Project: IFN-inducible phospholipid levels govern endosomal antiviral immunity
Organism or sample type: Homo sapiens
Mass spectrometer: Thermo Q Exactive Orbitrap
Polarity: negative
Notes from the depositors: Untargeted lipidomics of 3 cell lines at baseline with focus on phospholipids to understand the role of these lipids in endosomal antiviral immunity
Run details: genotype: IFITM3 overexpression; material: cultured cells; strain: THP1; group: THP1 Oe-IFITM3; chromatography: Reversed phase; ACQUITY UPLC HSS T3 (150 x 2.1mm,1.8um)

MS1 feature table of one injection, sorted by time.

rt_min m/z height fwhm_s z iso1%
5.87 211.1706 1.7e4 14 1 18
5.87 255.0888 5.2e3 18 - -
5.88 255.2476 5.8e3 9 - -
5.89 485.2811 8.9e4 4 1 25
5.89 533.2908 3.6e4 3 1 31
5.89 319.2291 7.5e3 4 - -
5.89 217.1096 4.7e3 24 - -
5.90 321.2449 8.9e3 7 - -
5.90 237.1867 5.5e3 41 - -
5.90 243.1252 4.6e3 14 - -
5.92 421.2284 9.7e4 5 1 24
5.92 529.3074 5.0e4 3 1 26
5.92 417.2876 9.0e3 3 - -
5.92 285.2446 6.2e3 10 - -
5.94 573.3341 2.7e4 4 1 31
5.94 305.0244 5.1e3 8 - -
5.94 347.2607 4.8e3 2 - -
5.94 509.3285 4.7e3 5 - -
5.94 645.3072 4.5e3 2 - -
5.95 335.1914 1.4e4 4 - -
5.95 617.3600 1.4e4 4 1 43
5.95 570.2860 6.2e3 3 - -
5.95 192.9587 5.3e3 70 - -
5.96 323.1912 3.3e4 4 1 16
5.96 150.0666 1.6e4 3 - -
5.96 661.3866 8.1e3 5 - -
5.96 250.1458 4.7e3 26 - -
5.96 291.2014 4.6e3 5 - -
5.97 351.2226 2.2e4 3 1 28
5.97 621.3071 7.6e3 4 - -
5.98 369.2214 6.7e3 6 - -
5.98 302.9645 6.3e3 69 - -
5.98 255.2227 4.9e3 20 - -
5.99 557.2907 1.1e4 4 - -
5.99 375.1838 7.8e3 4 - -
5.99 299.2241 6.7e3 8 - -
5.99 249.1503 6.1e3 8 - -
6.01 378.1583 2.8e4 4 - -
6.01 1265.9840 6.7e3 49 - -
6.01 176.9302 5.5e3 69 - -
6.01 158.9776 5.4e3 12 - -
6.02 247.1711 8.0e3 6 - -
6.02 159.0663 5.7e3 84 - -
6.03 507.2748 3.9e4 3 1 24
6.03 337.1859 3.5e4 29 1 25
6.04 299.1602 4.9e3 41 - -
6.05 150.0667 2.3e4 12 - -
6.05 345.2450 9.6e3 4 - -
6.05 241.1201 5.9e3 15 - -
6.05 370.1624 4.9e3 15 - -
6.05 216.1245 4.6e3 16 - -
6.06 217.8787 5.4e3 18 - -
6.06 255.1612 5.3e3 128 - -
6.06 509.1495 5.0e3 23 - -
6.06 265.2184 4.9e3 62 - -
6.06 384.9679 4.5e3 32 - -
6.08 429.3350 6.8e4 4 1 23
6.08 255.2476 6.6e3 17 - -
6.08 205.1600 4.7e3 50 - -
6.09 415.3194 4.6e4 4 1 27
6.09 475.1766 1.2e4 16 - -
6.09 501.1487 7.4e3 11 - -
6.09 409.1682 7.4e3 13 - -
6.09 381.1146 7.4e3 10 - -
6.09 426.1138 6.1e3 13 - -
6.09 172.8300 5.8e3 10 - -
6.09 181.0869 4.8e3 55 - -
6.09 447.1815 4.7e3 9 - -
6.10 183.0116 2.6e4 13 - -
6.10 383.1447 2.0e4 13 - -
6.10 498.2648 2.0e4 4 - -
6.10 533.2908 1.7e4 3 - -
6.10 347.2608 1.5e4 6 - -
6.10 325.7952 8.8e3 6 - -
6.10 190.8592 7.5e3 14 - -
6.10 409.1472 6.2e3 16 - -
6.10 258.9016 5.7e3 28 - -
6.10 469.1596 5.6e3 10 - -
6.10 503.1480 5.1e3 10 - -
6.10 324.5734 4.7e3 6 - -
6.10 166.9934 4.5e3 34 - -
6.11 393.2511 9.8e4 4 1 19
6.11 407.1890 6.4e4 12 1 24
6.11 347.2447 1.5e4 3 - -
6.11 489.1923 1.3e4 12 - -
6.11 272.2322 1.1e4 7 - -
6.11 483.1752 7.9e3 12 - -
6.11 445.1457 6.1e3 14 - -
6.11 489.2291 5.5e3 15 - -
6.11 182.8565 5.1e3 27 - -
6.11 709.4307 5.1e3 9 - -
6.11 467.1978 4.8e3 10 - -
6.11 437.1997 4.6e3 14 - -
6.12 425.1116 1.9e4 12 - -
6.12 673.3603 1.5e4 8 1 48
6.12 243.9000 1.0e4 13 - -
6.12 502.1466 7.2e3 8 - -
6.12 192.8564 6.2e3 12 - -
6.12 584.1506 5.8e3 13 - -
6.12 256.2007 5.3e3 39 - -
